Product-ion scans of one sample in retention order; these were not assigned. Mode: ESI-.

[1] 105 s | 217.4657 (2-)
60.7343 (6), 60.7373 (5), 68.9948 (5), 127.8695 (100), 128.8777 (8), 133.0455 (5), 145.0265 (23), 159.8600 (29), 172.9928 (48), 173.9947 (5), 176.9966 (5), 181.8974 (6), 184.8577 (6), 197.0032 (8)

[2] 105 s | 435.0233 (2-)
60.7326 (1), 60.7354 (1), 215.9419 (1), 215.9669 (4), 224.3818 (1), 301.7018 (1), 327.0037 (3), 347.0121 (3), 354.9842 (1), 395.0133 (1), 415.0191 (2), 435.0232 (100)

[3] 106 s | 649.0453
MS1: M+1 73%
60.9199 (3), 92.1042 (1), 95.9102 (1), 197.2487 (1), 213.0146 (3), 215.0688 (14), 215.0954 (5), 347.0135 (2), 367.0195 (2), 387.0269 (2), 435.0232 (20), 580.0540 (3), 629.0352 (3), 649.0457 (100)

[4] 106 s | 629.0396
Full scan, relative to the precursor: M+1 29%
76.8881 (2), 78.0615 (1), 301.7011 (3), 347.0157 (2), 540.7663 (2), 609.0347 (3), 629.0394 (100)

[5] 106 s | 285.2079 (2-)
78.9577 (3), 79.9564 (6), 96.9590 (4), 178.9929 (2), 216.9880 (3), 217.6363 (4), 217.6669 (2), 223.2068 (19), 244.9847 (5), 264.9908 (7), 267.1970 (57), 285.2077 (100)

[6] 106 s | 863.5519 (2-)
60.5749 (43), 81.0310 (23), 82.1490 (27), 213.0147 (76), 218.6927 (100), 218.7180 (55), 271.7298 (28), 346.3670 (26), 466.7605 (31), 776.2661 (26), 872.3481 (27)

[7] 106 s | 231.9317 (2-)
84.9377 (23), 99.9248 (79), 100.9326 (44), 115.9198 (54), 116.9276 (45), 127.8698 (21), 129.9360 (28), 142.9434 (34), 143.9512 (41), 144.9225 (20), 175.9414 (100), 186.9335 (48), 187.9416 (65), 218.7031 (15)

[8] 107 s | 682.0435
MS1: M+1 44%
60.9157 (7), 143.0107 (20), 143.9972 (4), 189.0170 (4), 213.0141 (38), 229.0098 (5), 390.3218 (5), 453.0340 (100), 516.2859 (5), 604.5308 (5), 650.0546 (15), 682.0455 (46)

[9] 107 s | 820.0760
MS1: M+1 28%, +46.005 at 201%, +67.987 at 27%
187.1039 (15), 428.8545 (19), 508.0363 (17), 820.0745 (100)

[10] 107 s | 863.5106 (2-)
157.6857 (25), 301.6599 (59), 367.0149 (31), 435.0232 (100), 580.0474 (46), 629.0368 (33), 650.0542 (35), 702.4614 (29), 1029.0746 (25), 1707.3243 (23)

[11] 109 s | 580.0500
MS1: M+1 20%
60.9177 (2), 78.9578 (1), 156.1294 (1), 217.1966 (1), 278.1858 (1), 301.7080 (2), 311.1136 (1), 367.0354 (8), 417.1279 (1), 491.0500 (1), 511.0396 (1), 559.0399 (1), 560.0419 (2), 580.0502 (100)

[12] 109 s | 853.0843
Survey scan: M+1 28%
91.9829 (23), 213.0129 (31), 219.1177 (60), 488.6741 (24), 636.5541 (22), 853.0797 (100)

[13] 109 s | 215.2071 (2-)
125.8724 (100), 126.8803 (8), 128.9950 (6), 153.1281 (7), 157.8626 (25), 166.9921 (12), 170.8706 (4), 182.8593 (11), 194.9872 (21), 195.0070 (6), 216.7404 (15)

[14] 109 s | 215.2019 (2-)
125.8724 (100), 126.8802 (7), 127.8696 (4), 153.1278 (6), 157.8625 (29), 166.9921 (11), 182.8588 (8), 194.9871 (15), 195.0064 (5), 219.1157 (8)

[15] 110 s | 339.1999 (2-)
183.0115 (5), 197.0278 (3), 198.0351 (3), 216.8908 (6), 216.9248 (2), 277.2540 (2), 278.9855 (2), 290.9873 (2), 295.2650 (4), 298.9929 (2), 301.7007 (3), 318.9839 (3), 321.2457 (4), 339.2011 (100)

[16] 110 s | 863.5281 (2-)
213.0125 (8), 215.1941 (100), 435.0194 (27), 580.0485 (12), 650.0500 (12)

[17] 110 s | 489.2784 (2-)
57.2676 (2), 60.7816 (7), 79.5343 (2), 96.9589 (4), 105.8400 (2), 112.5898 (2), 125.7770 (3), 153.9280 (3), 162.8385 (4), 185.0206 (3), 215.5862 (11), 215.6122 (19), 332.5741 (3), 489.2764 (100)

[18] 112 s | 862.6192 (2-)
60.8528 (17), 62.1379 (7), 90.4532 (6), 98.2639 (7), 197.3015 (7), 213.0152 (19), 215.2519 (10), 215.2733 (100), 374.2560 (7), 501.8888 (7)

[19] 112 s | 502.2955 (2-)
60.7925 (4), 215.5247 (31), 215.5495 (4), 277.2176 (100), 325.1850 (5)

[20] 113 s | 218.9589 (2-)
60.5628 (19), 129.8662 (29), 132.9898 (19), 154.9912 (16), 160.8417 (40), 170.9872 (33), 174.9896 (100), 175.0364 (25), 178.9926 (38), 190.9906 (32), 198.9812 (28), 198.9995 (52), 201.8351 (24), 201.8783 (14)

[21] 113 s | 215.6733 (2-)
125.8724 (100), 126.8801 (7), 157.8626 (25), 194.9879 (5)

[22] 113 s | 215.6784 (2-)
125.8724 (100), 126.8802 (7), 127.8696 (4), 157.8625 (28), 194.9879 (7)

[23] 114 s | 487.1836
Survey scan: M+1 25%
73.0397 (63), 85.0396 (7), 173.0574 (8), 218.9948 (4), 219.0205 (13), 259.1066 (100), 487.1829 (56)

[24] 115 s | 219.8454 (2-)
129.8662 (2), 160.8415 (3), 184.8764 (1), 201.8344 (3), 201.8797 (1), 202.8871 (2), 219.8454 (100)

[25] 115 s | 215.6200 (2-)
125.8724 (100), 126.8805 (8), 157.8627 (26), 166.9924 (5), 194.9875 (9), 219.1160 (5)

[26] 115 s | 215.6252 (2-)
125.8724 (100), 126.8802 (7), 157.8624 (27), 166.9923 (4), 194.9872 (8)

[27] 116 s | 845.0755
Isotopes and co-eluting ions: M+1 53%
61.9217 (32), 218.0073 (32), 219.0588 (100), 219.0833 (53), 324.8188 (36), 670.3088 (34), 845.0760 (96)

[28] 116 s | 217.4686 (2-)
60.7563 (5), 127.8695 (100), 128.8776 (8), 145.0266 (14), 159.8597 (30), 172.9926 (26), 176.9963 (4), 181.8978 (7), 197.0024 (6), 215.8006 (20)

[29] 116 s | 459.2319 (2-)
191.1073 (22), 217.4684 (12), 245.0909 (100), 253.0630 (9), 459.2308 (82)

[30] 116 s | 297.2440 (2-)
60.6228 (2), 183.0116 (15), 184.0191 (8), 198.0358 (2), 217.4446 (3), 217.4702 (6), 219.8458 (3), 228.9908 (4), 256.9821 (3), 260.8842 (3), 261.8917 (6), 276.9910 (7), 279.1974 (2), 297.2432 (100)

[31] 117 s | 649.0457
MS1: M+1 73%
60.9222 (1), 213.0139 (2), 215.0811 (12), 327.0078 (1), 347.0096 (2), 360.0614 (1), 367.0233 (1), 387.0251 (2), 435.0237 (14), 521.0212 (1), 580.0474 (2), 629.0403 (3), 640.1019 (1), 649.0461 (100)

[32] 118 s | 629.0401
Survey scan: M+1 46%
61.9393 (1), 89.1178 (1), 104.8932 (2), 111.0970 (1), 286.9295 (1), 300.0909 (2), 320.8965 (1), 331.1662 (1), 392.0546 (1), 489.2739 (2), 609.0344 (2), 629.0392 (100)

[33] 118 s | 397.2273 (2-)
79.9564 (2), 96.9592 (34), 122.9749 (2), 127.8702 (2), 170.1957 (2), 209.0829 (3), 218.9611 (6), 223.0622 (2), 312.1734 (3), 356.9954 (1), 376.9875 (3), 379.2866 (2), 397.2271 (100)

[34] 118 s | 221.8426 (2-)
60.7354 (1), 154.0615 (1), 154.9919 (1), 162.8387 (5), 176.8362 (1), 177.0345 (1), 186.8730 (1), 194.0417 (1), 203.8314 (3), 203.8752 (1), 204.8828 (1), 215.9712 (5), 219.8459 (1), 221.8425 (100)

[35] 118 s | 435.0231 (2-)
60.7335 (1), 60.7364 (1), 79.9564 (1), 121.9530 (1), 135.1159 (1), 215.9625 (5), 306.9988 (1), 314.9926 (1), 327.0055 (2), 347.0112 (3), 395.0081 (1), 415.0225 (2), 435.0232 (100)

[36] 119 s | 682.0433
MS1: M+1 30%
66.0959 (4), 92.9953 (7), 143.0110 (19), 169.8226 (4), 213.0141 (29), 453.0336 (100), 469.1934 (4), 539.4542 (4), 649.0408 (7), 650.0543 (13), 682.0410 (41)

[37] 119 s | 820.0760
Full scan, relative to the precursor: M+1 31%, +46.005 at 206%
192.9529 (18), 219.0219 (56), 268.3138 (18), 452.9038 (18), 820.0764 (100)

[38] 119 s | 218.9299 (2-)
60.5648 (14), 127.8694 (22), 129.8664 (32), 132.9900 (22), 160.8417 (59), 170.9865 (35), 174.9896 (100), 175.0364 (12), 178.9923 (32), 190.9913 (26), 198.9828 (38), 198.9994 (46), 201.8341 (29), 202.8864 (19)

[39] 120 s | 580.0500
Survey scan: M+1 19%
78.9581 (1), 139.0653 (1), 148.9993 (1), 157.2060 (1), 347.0291 (1), 367.0359 (9), 476.5248 (1), 491.0498 (1), 559.0362 (2), 560.0438 (3), 580.0503 (100)

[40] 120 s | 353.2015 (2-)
96.9592 (31), 102.9477 (2), 122.9753 (3), 146.9380 (2), 219.1173 (2), 219.1420 (2), 266.9866 (2), 311.1708 (2), 311.2598 (2), 312.9921 (1), 332.9976 (2), 335.2593 (5), 353.2021 (100)

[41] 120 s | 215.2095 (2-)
125.8725 (100), 126.8800 (8), 128.9950 (5), 153.1281 (4), 157.8626 (27), 166.9930 (8), 170.8712 (5), 182.8593 (6), 194.9878 (16), 197.1184 (4), 219.1407 (7)

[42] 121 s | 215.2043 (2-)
125.8724 (100), 126.8803 (7), 127.8698 (4), 128.9951 (4), 157.8625 (27), 159.0426 (5), 166.9924 (10), 182.8591 (7), 194.9875 (15)

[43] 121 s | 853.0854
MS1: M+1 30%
60.9129 (43), 155.0715 (20), 429.7260 (19), 702.3792 (36), 853.0942 (100)

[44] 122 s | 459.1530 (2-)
191.1069 (12), 215.7656 (5), 215.8009 (8), 245.0909 (100), 253.0636 (5), 459.1527 (24)

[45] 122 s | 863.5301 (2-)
213.0110 (9), 215.1889 (100), 367.0166 (12), 435.0214 (32), 547.2713 (8), 650.0527 (8), 844.0714 (8)

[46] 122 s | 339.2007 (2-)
60.6559 (1), 125.8717 (1), 183.0120 (4), 197.0276 (3), 198.0359 (2), 216.8839 (5), 216.9097 (1), 278.9864 (1), 290.9874 (2), 298.9929 (2), 318.9847 (2), 321.2436 (1), 339.2007 (100), 350.8370 (1)

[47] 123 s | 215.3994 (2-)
125.8725 (100), 126.8802 (8), 157.8625 (29), 166.9921 (5), 194.9875 (9), 219.1254 (5)

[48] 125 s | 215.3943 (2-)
125.8725 (100), 126.8803 (9), 153.1285 (4), 157.8627 (29), 166.9924 (6), 182.8600 (6), 194.9873 (11), 195.0069 (4)

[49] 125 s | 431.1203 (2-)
60.5747 (5), 96.9592 (6), 143.0495 (7), 160.8418 (5), 171.0562 (6), 173.0577 (36), 199.0373 (63), 218.6980 (10), 218.7239 (5), 231.0098 (8), 231.0752 (100), 390.9937 (8), 411.0061 (12), 431.1172 (21)

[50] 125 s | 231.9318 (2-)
84.9379 (22), 99.9248 (89), 100.9328 (33), 115.9199 (60), 116.9279 (52), 127.8695 (42), 129.9358 (38), 142.9435 (42), 143.9515 (45), 144.9224 (29), 175.9414 (100), 181.8974 (25), 186.9342 (50), 187.9416 (67)

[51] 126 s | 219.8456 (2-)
129.8664 (2), 160.8418 (3), 161.8574 (1), 184.8757 (1), 201.8349 (1), 201.8798 (1), 202.8875 (1), 215.6182 (2), 215.6452 (1), 219.8455 (100)

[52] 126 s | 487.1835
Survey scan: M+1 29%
60.9163 (4), 60.9195 (4), 73.0397 (71), 85.0395 (9), 173.0576 (8), 259.1067 (100), 487.1823 (59)

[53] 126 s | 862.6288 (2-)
60.5959 (35), 62.7984 (18), 92.7906 (22), 101.3150 (22), 140.1015 (19), 187.2865 (26), 213.0146 (62), 218.1616 (100), 233.7838 (24), 286.0566 (21)

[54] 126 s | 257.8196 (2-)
219.8455 (46), 221.8424 (100)

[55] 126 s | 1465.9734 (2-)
101.5119 (26), 102.6596 (28), 112.3078 (27), 115.9784 (30), 121.7823 (26), 252.4910 (32), 290.8488 (30), 709.1566 (100), 759.4960 (31), 1320.3506 (33)

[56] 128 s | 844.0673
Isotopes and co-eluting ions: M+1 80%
60.5654 (37), 129.1472 (20), 219.0705 (100), 221.4813 (25)

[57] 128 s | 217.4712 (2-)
127.8695 (100), 128.8771 (8), 145.0261 (10), 159.8594 (24), 172.9926 (20), 181.8969 (8), 219.0453 (5)

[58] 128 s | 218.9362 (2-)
127.8692 (23), 128.8697 (23), 129.8662 (51), 132.9898 (23), 160.8412 (67), 170.9868 (41), 174.9899 (100), 175.0372 (24), 178.9920 (55), 190.9913 (36), 198.9817 (47), 198.9996 (62), 201.8336 (63), 201.8789 (25)

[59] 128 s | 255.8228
219.8455 (100)

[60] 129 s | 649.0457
60.9218 (3), 102.0012 (1), 188.2242 (1), 213.0167 (2), 215.0828 (21), 345.7048 (1), 347.0129 (2), 367.0125 (1), 387.0240 (2), 435.0219 (18), 521.0201 (1), 580.0466 (2), 629.0347 (2), 649.0458 (100)

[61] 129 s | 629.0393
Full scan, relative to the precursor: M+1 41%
57.0472 (2), 61.9875 (2), 162.8391 (2), 481.0075 (2), 532.3972 (2), 609.0330 (2), 629.0399 (100)

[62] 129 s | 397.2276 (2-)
57.1957 (2), 60.5690 (2), 87.0077 (2), 96.9592 (34), 122.9748 (3), 125.8731 (2), 209.0843 (3), 218.9481 (5), 290.9844 (2), 312.1729 (3), 335.2589 (2), 356.9760 (2), 376.9884 (4), 397.2274 (100)

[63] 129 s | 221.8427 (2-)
123.9011 (1), 154.0615 (1), 154.9917 (1), 162.8387 (6), 176.8364 (2), 177.0343 (1), 186.8728 (1), 194.0419 (1), 203.8312 (2), 203.8753 (1), 204.8842 (1), 218.9290 (1), 218.9550 (1), 221.8425 (100)

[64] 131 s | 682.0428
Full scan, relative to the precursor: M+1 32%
60.9168 (8), 143.0105 (16), 213.0143 (38), 229.0091 (6), 239.0108 (6), 395.2453 (5), 453.0340 (100), 650.0565 (8), 682.0409 (48)

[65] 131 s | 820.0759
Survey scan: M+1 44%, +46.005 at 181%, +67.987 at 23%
101.1281 (15), 164.9731 (14), 219.0179 (49), 219.0440 (35), 289.9144 (16), 311.1321 (14), 414.3509 (15), 820.0800 (100)

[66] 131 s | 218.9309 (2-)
60.5652 (15), 127.8695 (22), 129.8665 (41), 160.8415 (63), 170.9869 (23), 174.9893 (100), 175.0370 (27), 178.9926 (43), 190.9917 (21), 198.9822 (46), 198.9993 (51), 201.8347 (41), 201.8794 (18), 202.8869 (21)

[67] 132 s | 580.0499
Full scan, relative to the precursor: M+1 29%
78.9581 (1), 367.0357 (8), 491.0490 (2), 511.0423 (1), 559.0382 (2), 560.0429 (2), 580.0499 (100)

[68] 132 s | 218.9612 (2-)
60.9174 (24), 127.8701 (17), 129.8666 (40), 132.9902 (18), 160.8416 (74), 170.9868 (42), 174.9898 (100), 175.0372 (21), 178.9921 (39), 190.9917 (28), 198.9815 (49), 198.9996 (46), 201.8350 (44), 201.8784 (23)

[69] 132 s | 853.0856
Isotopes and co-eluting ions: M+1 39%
60.9128 (26), 60.9157 (31), 213.0159 (25), 526.8696 (24), 655.9235 (21), 675.6313 (18), 701.8843 (40), 853.0881 (100)

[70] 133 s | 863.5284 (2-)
219.1275 (60), 219.1518 (69), 347.0070 (34), 367.0151 (45), 435.0187 (100), 580.0532 (34)

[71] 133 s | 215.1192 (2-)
125.8724 (100), 126.8807 (8), 128.9949 (6), 157.8625 (30), 159.0413 (4), 166.9925 (11), 182.8588 (7), 194.9870 (16), 195.0064 (5), 219.1419 (8)

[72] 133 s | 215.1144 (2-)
122.8933 (5), 125.8724 (100), 126.8806 (7), 157.8627 (28), 166.9930 (9), 182.8599 (7), 194.9879 (16)

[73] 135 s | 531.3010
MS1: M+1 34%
67.0176 (1), 96.9590 (6), 109.8579 (1), 116.0763 (1), 160.8421 (1), 162.8384 (1), 219.1263 (4), 293.1788 (1), 303.7916 (1), 410.9838 (1), 531.3005 (100)

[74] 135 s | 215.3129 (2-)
125.8724 (100), 126.8802 (6), 157.8625 (30), 166.9925 (5), 170.8699 (4), 182.8581 (4), 194.9869 (9), 219.1423 (4)

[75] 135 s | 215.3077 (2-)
125.8724 (100), 126.8804 (7), 157.8625 (29), 166.9921 (7), 170.8701 (5), 182.8591 (4), 194.9869 (11)

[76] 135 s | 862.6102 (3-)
862.0715 (25), 863.0680 (100)

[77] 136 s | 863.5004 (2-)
60.7348 (28), 102.7268 (15), 213.0145 (40), 215.9911 (100), 216.0172 (65), 220.3494 (16), 254.2780 (14), 292.3020 (14), 370.8526 (20), 526.9527 (18), 622.8081 (14)

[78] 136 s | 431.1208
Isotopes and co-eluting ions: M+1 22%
143.0494 (6), 160.8412 (5), 171.0555 (6), 173.0580 (46), 199.0374 (66), 215.1887 (42), 231.0095 (7), 231.0750 (100), 231.1011 (6), 390.9939 (8), 411.0041 (15), 431.1169 (21)

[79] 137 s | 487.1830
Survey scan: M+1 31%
73.0397 (69), 85.0397 (8), 173.0581 (7), 219.0033 (9), 219.0289 (7), 259.1068 (100), 301.6960 (6), 307.1246 (4), 386.9864 (4), 426.9906 (4), 487.1831 (67)

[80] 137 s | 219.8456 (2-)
129.8661 (2), 160.8415 (3), 166.8663 (1), 184.8761 (1), 201.8347 (2), 201.8793 (1), 202.8867 (1), 219.8454 (100)

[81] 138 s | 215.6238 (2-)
125.8724 (100), 126.8803 (7), 157.8625 (27), 194.9882 (6)

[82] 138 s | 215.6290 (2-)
125.8724 (100), 126.8801 (8), 157.8625 (28), 170.8712 (4), 194.9869 (5)

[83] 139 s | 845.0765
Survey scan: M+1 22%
64.0776 (17), 218.1866 (100), 325.1859 (27), 467.0804 (22), 595.4263 (21), 820.3754 (20), 845.0732 (52)

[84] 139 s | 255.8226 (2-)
219.8455 (100)

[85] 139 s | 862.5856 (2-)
60.9125 (48), 60.9155 (40), 61.2076 (31), 63.9907 (32), 73.3894 (26), 101.8468 (29), 213.0145 (100), 435.0217 (51), 701.8049 (63), 778.1935 (33)

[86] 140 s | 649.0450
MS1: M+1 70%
114.1010 (1), 218.9487 (4), 218.9742 (3), 236.7290 (1), 367.0164 (2), 434.0264 (1), 435.0241 (22), 580.0524 (3), 629.0366 (4), 649.0459 (100)

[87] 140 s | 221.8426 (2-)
60.9214 (1), 162.8385 (5), 176.8364 (1), 177.0347 (1), 184.8765 (1), 186.8734 (1), 194.0425 (1), 201.8788 (1), 202.8872 (1), 203.8312 (3), 204.8832 (1), 215.0796 (5), 219.8449 (1), 221.8425 (100)

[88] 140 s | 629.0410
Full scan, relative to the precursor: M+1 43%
53.9615 (1), 58.0471 (1), 160.8418 (2), 162.8383 (2), 218.1541 (9), 402.0940 (1), 629.0398 (100)

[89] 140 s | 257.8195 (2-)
219.8454 (45), 221.8424 (100)

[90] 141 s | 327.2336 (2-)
59.0128 (10), 184.0157 (4), 185.0061 (26), 186.0157 (5), 217.0218 (5), 217.0474 (24), 240.9904 (4), 265.2565 (16), 283.2436 (10), 286.9907 (18), 307.0006 (50), 309.2444 (100)

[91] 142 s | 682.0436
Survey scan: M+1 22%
143.0106 (20), 213.0145 (37), 229.0087 (7), 239.0111 (7), 260.7413 (4), 265.2337 (5), 453.0333 (100), 650.0543 (14), 682.0426 (52)

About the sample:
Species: Danio rerio
Mass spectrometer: Thermo Q Exactive HF-X Orbitrap
Sample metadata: method: reversed phase C18, positive/negative switching, lipidomics; genotype: wild type; time: 4 weeks; material: muscle; chromatography: Reversed phase; ACQUITY UPLC BEH C18 (100 x 2.1mm,1.7um)
Data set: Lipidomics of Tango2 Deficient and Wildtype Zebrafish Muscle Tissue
